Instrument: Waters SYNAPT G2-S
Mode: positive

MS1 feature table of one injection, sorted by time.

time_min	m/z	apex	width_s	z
23.69	836.220	2.9e2	15	-
23.69	488.513	2.7e2	9	-
23.69	474.463	2.7e2	19	-
23.69	266.998	2.1e2	7	-
23.71	570.597	4.9e2	11	-
23.71	357.066	1.9e2	29	-
23.71	165.113	1.8e2	7	-
23.71	633.111	1.8e2	10	-
23.71	373.186	1.7e2	17	-
23.73	332.308	3.1e2	7	-
23.74	782.136	2.9e2	14	-
23.74	170.128	2.6e2	23	-
23.74	221.084	2.3e2	29	-
23.76	632.109	2.9e2	14	-
23.76	453.207	2.0e2	9	-
23.78	637.465	1.9e2	37	-
23.80	278.952	4.5e2	29	-
23.80	160.901	4.0e2	21	-
23.80	615.400	2.5e2	26	-
23.80	139.122	2.4e2	37	-
23.80	257.966	2.2e2	11	-
23.80	429.238	2.1e2	37	-
23.80	413.265	1.9e2	20	-
23.81	125.027	3.9e2	5	-
23.81	283.048	1.9e2	4	-
23.81	440.174	1.8e2	21	-
23.81	326.962	1.8e2	7	-
23.81	233.076	1.7e2	14	-
23.83	402.409	4.3e2	11	-
23.83	418.241	3.6e2	31	-
23.83	420.964	2.8e2	24	-
23.83	247.030	2.0e2	20	-
23.85	360.385	2.0e2	13	-
23.85	679.433	1.9e2	9	-
23.86	365.156	2.1e2	18	-
23.86	703.509	1.8e2	9	-
23.88	530.530	3.2e2	14	-
23.88	531.527	2.1e2	17	-
23.90	155.973	2.1e2	15	-
23.90	266.997	2.1e2	7	-
23.92	217.103	3.9e2	12	-
23.92	344.982	2.6e2	22	-
23.92	631.117	2.6e2	11	-
23.92	226.009	2.5e2	16	-
23.92	613.167	2.3e2	7	-
23.94	802.232	2.6e2	10	-
23.96	346.345	2.0e2	39	-
23.98	552.633	3.0e2	31	-
23.98	360.960	2.3e2	6	-
23.98	332.945	1.8e2	8	-
24.00	614.184	3.2e2	12	-
24.00	242.283	2.8e2	15	-
24.00	474.461	2.1e2	9	-
24.00	326.965	1.9e2	14	-
24.00	169.966	1.8e2	19	-
24.01	242.982	3.4e2	17	-
24.01	321.129	2.4e2	25	-
24.01	593.438	1.9e2	14	-
24.01	286.308	1.9e2	8	-
24.01	659.476	1.8e2	17	-
24.03	782.135	3.4e2	9	-
24.05	709.120	2.8e2	11	-
24.06	763.218	4.0e2	34	-
24.06	241.987	3.7e2	14	-
24.06	332.305	3.5e2	13	-
24.06	143.039	3.2e2	25	-
24.06	529.516	2.9e2	37	-
24.06	409.182	2.4e2	36	-
24.08	422.470	4.8e2	28	-
24.08	763.207	3.1e2	28	-
24.08	277.101	2.9e2	7	-
24.10	327.381	3.3e2	12	-
24.10	281.090	2.1e2	34	-
24.10	633.107	2.0e2	20	-
24.10	165.051	1.9e2	11	-
24.12	207.032	2.0e2	24	-
24.12	165.113	1.9e2	29	-
24.12	285.042	1.9e2	28	-
24.12	346.309	1.8e2	7	-
24.13	488.508	4.0e2	6	-
24.13	227.006	2.2e2	32	-
24.13	420.966	2.1e2	10	-
24.13	615.449	2.1e2	7	-
24.13	403.406	1.7e2	15	-
24.15	500.480	3.3e2	39	-
24.15	282.050	2.7e2	37	-
24.15	199.179	2.3e2	16	-
24.15	346.342	2.2e2	10	-
24.15	838.232	1.7e2	12	-
24.17	785.226	4.4e2	21	-
24.17	632.110	4.2e2	8	-
24.18	230.140	2.6e2	8	-
24.18	804.244	2.2e2	7	-
24.18	365.153	2.1e2	19	-
24.18	144.927	1.8e2	29	-
24.21	783.148	3.2e2	33	-
24.21	278.955	3.2e2	12	-
24.21	242.283	2.5e2	24	-
24.21	688.184	2.2e2	13	-
24.23	125.107	1.9e2	16	-
